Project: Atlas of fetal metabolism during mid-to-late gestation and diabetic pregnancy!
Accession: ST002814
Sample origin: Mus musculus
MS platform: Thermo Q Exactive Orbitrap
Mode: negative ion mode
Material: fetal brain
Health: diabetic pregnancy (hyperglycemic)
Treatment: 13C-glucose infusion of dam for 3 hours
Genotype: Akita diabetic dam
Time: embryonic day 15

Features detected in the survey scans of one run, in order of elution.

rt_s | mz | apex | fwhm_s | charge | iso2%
430 | 631.1356 | 4.0e5 | 15 | 1 | -
430 | 163.9976 | 3.5e5 | 30 | - | -
430 | 335.0924 | 2.7e5 | 39 | - | -
433 | 304.0684 | 3.9e6 | 27 | 1 | 6
433 | 123.9901 | 3.1e6 | 21 | 1 | 5
433 | 124.0194 | 2.6e6 | 15 | - | -
433 | 125.0047 | 1.9e6 | 24 | - | -
433 | 124.0005 | 1.7e6 | 21 | - | -
433 | 79.9550 | 1.7e6 | 18 | - | -
433 | 124.0015 | 1.6e6 | 21 | - | -
433 | 125.0023 | 7.7e5 | 24 | - | -
433 | 123.9991 | 7.4e5 | 21 | - | -
433 | 124.0238 | 7.3e5 | 18 | - | -
433 | 310.0886 | 6.0e5 | 24 | - | -
433 | 367.1019 | 5.1e5 | 30 | 1 | 10
433 | 432.1258 | 5.0e5 | 24 | 1 | 13
433 | 124.0152 | 4.7e5 | 24 | - | -
433 | 131.0634 | 4.5e5 | 12 | 1 | -
433 | 281.0427 | 2.7e5 | 21 | - | -
436 | 124.0209 | 2.6e6 | 18 | 1 | 4
436 | 316.0318 | 1.8e6 | 21 | 1 | 5
436 | 505.1022 | 1.1e6 | 18 | 1 | 14
436 | 307.1123 | 9.4e5 | 30 | 1 | 11
436 | 123.9686 | 9.2e5 | 18 | - | -
436 | 387.1620 | 8.6e5 | 15 | 1 | -
436 | 123.9882 | 8.5e5 | 30 | 1 | 17
436 | 298.0214 | 6.2e5 | 21 | - | -
436 | 123.9857 | 5.6e5 | 12 | - | -
436 | 630.1161 | 4.5e5 | 18 | - | -
439 | 88.0385 | 2.2e7 | 21 | 1 | 1
439 | 300.0371 | 6.1e6 | 21 | 1 | 5
439 | 511.1566 | 6.1e5 | 18 | 1 | -
439 | 124.0432 | 5.7e5 | 24 | - | -
439 | 91.0485 | 5.4e5 | 21 | - | -
439 | 174.9989 | 4.4e5 | 28 | - | -
439 | 270.0744 | 3.7e5 | 24 | - | -
439 | 636.1706 | 3.4e5 | 18 | - | -
442 | 175.0226 | 6.3e7 | 25 | 1 | 1
442 | 130.0601 | 1.8e7 | 24 | 1 | -
442 | 310.1232 | 1.4e6 | 21 | 1 | 7
442 | 363.0711 | 1.3e6 | 21 | 1 | 5
442 | 101.0225 | 7.3e5 | 39 | 1 | -
442 | 270.0634 | 5.6e5 | 27 | 1 | -
442 | 119.0329 | 5.4e5 | 39 | 1 | 14
442 | 386.1435 | 5.0e5 | 18 | - | -
442 | 255.0749 | 4.9e5 | 15 | - | -
442 | 261.1297 | 4.8e5 | 16 | - | -
442 | 173.0069 | 4.6e5 | 49 | - | -
442 | 362.0750 | 3.4e5 | 21 | - | -
442 | 787.1106 | 3.1e5 | 24 | 1 | -
442 | 190.0337 | 2.9e5 | 21 | - | -
445 | 145.0597 | 3.3e7 | 25 | 1 | 3
445 | 662.0968 | 2.5e6 | 25 | 1 | 8
445 | 351.0542 | 2.1e6 | 22 | 1 | 3
445 | 346.0531 | 1.7e6 | 21 | 1 | -
445 | 127.0492 | 8.3e5 | 25 | 1 | -
445 | 113.0224 | 8.3e5 | 33 | 1 | 5
445 | 115.0016 | 7.4e5 | 25 | 1 | -
445 | 359.0399 | 7.3e5 | 19 | 1 | -
445 | 174.9976 | 5.9e5 | 13 | - | -
445 | 71.0121 | 4.8e5 | 36 | 1 | -
445 | 540.0496 | 3.4e5 | 25 | 1 | -
445 | 143.0329 | 3.1e5 | 36 | - | -
445 | 88.0295 | 2.7e5 | 21 | - | -
448 | 174.0149 | 5.8e6 | 36 | 1 | -
448 | 131.0441 | 5.7e6 | 25 | 1 | -
448 | 179.0539 | 1.2e6 | 36 | 1 | -
448 | 325.1227 | 8.8e5 | 22 | 1 | 11
448 | 112.0496 | 8.5e5 | 58 | 1 | -
448 | 123.9911 | 7.8e5 | 19 | - | -
448 | 376.0985 | 6.2e5 | 25 | 1 | 8
448 | 236.0755 | 5.4e5 | 28 | 1 | -
448 | 108.0105 | 5.4e5 | 25 | - | -
448 | 175.0493 | 4.4e5 | 27 | - | -
448 | 113.0336 | 4.2e5 | 25 | - | -
451 | 371.0802 | 1.3e6 | 28 | 1 | -
451 | 165.0172 | 1.1e6 | 28 | 1 | -
451 | 367.0488 | 9.4e5 | 31 | 1 | 4
451 | 266.0861 | 4.9e5 | 25 | 1 | -
451 | 383.0969 | 4.6e5 | 28 | 1 | -
451 | 379.0659 | 3.7e5 | 25 | 1 | -
454 | 218.0649 | 1.3e6 | 21 | 1 | 6
454 | 411.0717 | 9.7e5 | 21 | 1 | 8
454 | 385.0596 | 4.4e5 | 21 | - | -
457 | 462.0888 | 1.2e6 | 15 | 1 | 8
457 | 293.0969 | 3.6e5 | 33 | 1 | -
460 | 128.0332 | 1.6e6 | 21 | - | -
463 | 154.0600 | 9.0e5 | 89 | - | -
463 | 573.1230 | 7.2e5 | 18 | 1 | 15
463 | 291.0748 | 7.0e5 | 24 | - | -
463 | 292.0657 | 4.2e5 | 36 | 1 | -
463 | 286.1096 | 4.0e5 | 17 | 1 | -
463 | 286.0450 | 2.7e5 | 21 | - | -
463 | 149.0536 | 2.6e5 | 12 | 1 | -
466 | 286.0581 | 6.1e7 | 24 | 1 | 6
466 | 96.9677 | 1.2e7 | 12 | - | -
466 | 292.0782 | 8.1e6 | 24 | 1 | 5
466 | 166.0157 | 3.7e6 | 24 | 1 | 14
466 | 188.0543 | 3.4e6 | 24 | 1 | 3
466 | 289.0681 | 2.2e6 | 24 | 1 | 3
466 | 231.0602 | 5.2e5 | 21 | 1 | -
466 | 146.0367 | 3.3e5 | 23 | - | -
466 | 146.0226 | 2.7e5 | 12 | - | -
469 | 161.0434 | 2.0e6 | 27 | 1 | 11
469 | 78.9572 | 1.0e6 | 12 | - | -
469 | 261.0709 | 7.4e5 | 17 | 1 | -
469 | 278.0497 | 3.8e5 | 27 | 1 | -
472 | 214.0465 | 8.8e6 | 20 | 1 | 1
472 | 102.0541 | 4.1e6 | 21 | 1 | 3
472 | 104.0333 | 1.6e6 | 17 | 1 | -
472 | 469.1224 | 1.5e6 | 20 | 1 | 8
472 | 146.0239 | 6.6e5 | 24 | - | -
472 | 307.0712 | 4.1e5 | 20 | - | -
472 | 146.0564 | 2.8e5 | 45 | - | -
475 | 146.0437 | 7.5e7 | 21 | 1 | 9
475 | 244.0571 | 2.5e7 | 21 | 1 | 1
475 | 96.9677 | 1.7e7 | 18 | - | -
475 | 182.0566 | 5.8e6 | 21 | 1 | -
475 | 128.0332 | 3.3e6 | 18 | 1 | 7
475 | 329.1093 | 2.2e6 | 18 | 1 | 11
475 | 122.9832 | 1.2e6 | 21 | - | -
475 | 427.1217 | 6.5e5 | 18 | 1 | -
475 | 152.0097 | 6.0e5 | 21 | - | -
475 | 280.0335 | 4.7e5 | 15 | - | -
475 | 168.0409 | 4.1e5 | 21 | - | -
475 | 200.0672 | 3.7e5 | 24 | - | -
475 | 397.1115 | 3.7e5 | 21 | 1 | -
475 | 365.1218 | 2.6e5 | 18 | - | -
478 | 88.0385 | 7.1e5 | 24 | - | -
478 | 74.0229 | 5.5e5 | 21 | - | -
478 | 110.9833 | 5.4e5 | 21 | - | -
478 | 225.0625 | 5.1e5 | 24 | - | -
478 | 146.0264 | 2.9e5 | 27 | - | -
484 | 174.0386 | 1.1e8 | 24 | 1 | 1
484 | 160.0594 | 3.1e6 | 18 | 1 | -
484 | 130.0489 | 2.0e6 | 24 | 1 | 9
484 | 175.0358 | 4.1e5 | 24 | - | -
487 | 132.0281 | 2.0e7 | 21 | 1 | 5
487 | 174.0631 | 9.4e5 | 24 | 1 | -
487 | 174.0156 | 9.0e5 | 18 | - | -
487 | 174.0860 | 8.6e5 | 18 | 1 | -
487 | 114.0176 | 8.0e5 | 21 | 1 | -
487 | 174.0465 | 7.1e5 | 24 | - | -
487 | 115.0016 | 5.9e5 | 24 | 1 | -
487 | 174.0449 | 5.1e5 | 21 | - | -
487 | 156.0280 | 3.8e5 | 24 | 1 | -
487 | 349.0860 | 3.5e5 | 18 | 1 | -
487 | 166.0271 | 3.5e5 | 18 | - | -
487 | 315.0936 | 3.4e5 | 18 | 1 | -
487 | 131.0805 | 3.3e5 | 18 | - | -
490 | 134.0451 | 8.2e5 | 25 | 1 | -
490 | 300.0466 | 5.9e5 | 22 | 1 | -
493 | 150.9924 | 2.9e6 | 12 | - | -
493 | 366.0648 | 5.2e5 | 19 | 1 | -
496 | 487.0960 | 2.0e6 | 19 | 1 | 3
496 | 346.0518 | 6.1e5 | 19 | 1 | -
496 | 87.0069 | 3.3e5 | 34 | - | -
496 | 384.0754 | 3.3e5 | 19 | 1 | -
496 | 304.0417 | 2.8e5 | 16 | - | -
499 | 191.0176 | 7.1e6 | 31 | 1 | 1
499 | 171.0043 | 4.4e6 | 19 | 1 | 2
499 | 147.0278 | 4.3e6 | 25 | - | -
499 | 209.0282 | 3.1e6 | 25 | - | -
499 | 129.0173 | 2.7e6 | 28 | 1 | -
499 | 363.0308 | 9.0e5 | 15 | 1 | 6
499 | 80.9728 | 5.3e5 | 19 | - | -
499 | 224.0213 | 4.3e5 | 19 | 1 | 6
499 | 280.1017 | 2.7e5 | 19 | - | -
499 | 111.0067 | 2.6e5 | 31 | - | -
499 | 429.0546 | 2.6e5 | 19 | - | -
503 | 302.9939 | 1.0e6 | 25 | 1 | 9
503 | 258.0364 | 8.5e5 | 22 | 1 | -
503 | 401.0541 | 8.0e5 | 22 | 1 | -
503 | 381.0411 | 7.4e5 | 15 | 1 | 67
503 | 419.0647 | 6.1e5 | 19 | 1 | -
503 | 151.9903 | 3.5e5 | 25 | - | -
506 | 150.9924 | 4.9e6 | 16 | 1 | -
506 | 78.9572 | 1.6e6 | 9 | - | -
506 | 323.0260 | 1.0e6 | 19 | 1 | 4
506 | 160.0230 | 4.7e5 | 19 | 1 | -
509 | 210.0265 | 1.7e7 | 19 | 1 | 1
509 | 298.0215 | 3.2e6 | 28 | 1 | 5
509 | 316.0318 | 2.8e6 | 22 | 1 | 4
509 | 253.0116 | 1.7e6 | 19 | 1 | 4
509 | 192.0159 | 1.4e6 | 19 | - | -
509 | 421.0611 | 1.1e6 | 16 | 1 | -
509 | 112.0384 | 1.1e6 | 16 | - | -
509 | 120.9788 | 3.0e5 | 19 | - | -
509 | 632.0952 | 2.8e5 | 12 | - | -
509 | 232.0083 | 2.7e5 | 19 | - | -
512 | 606.0696 | 1.0e7 | 16 | 1 | 7
512 | 302.5313 | 1.7e6 | 19 | 2 | -
512 | 613.1351 | 3.0e5 | 19 | 1 | -
512 | 161.0070 | 2.7e5 | 22 | - | -
512 | 148.0311 | 2.7e5 | 41 | - | -
515 | 426.0190 | 4.2e6 | 22 | 1 | -
515 | 117.0173 | 3.2e6 | 19 | 1 | 5
515 | 286.0312 | 5.0e5 | 19 | 1 | -
518 | 140.0096 | 2.9e7 | 10 | 1 | 1
518 | 112.0384 | 1.4e6 | 16 | 1 | 3
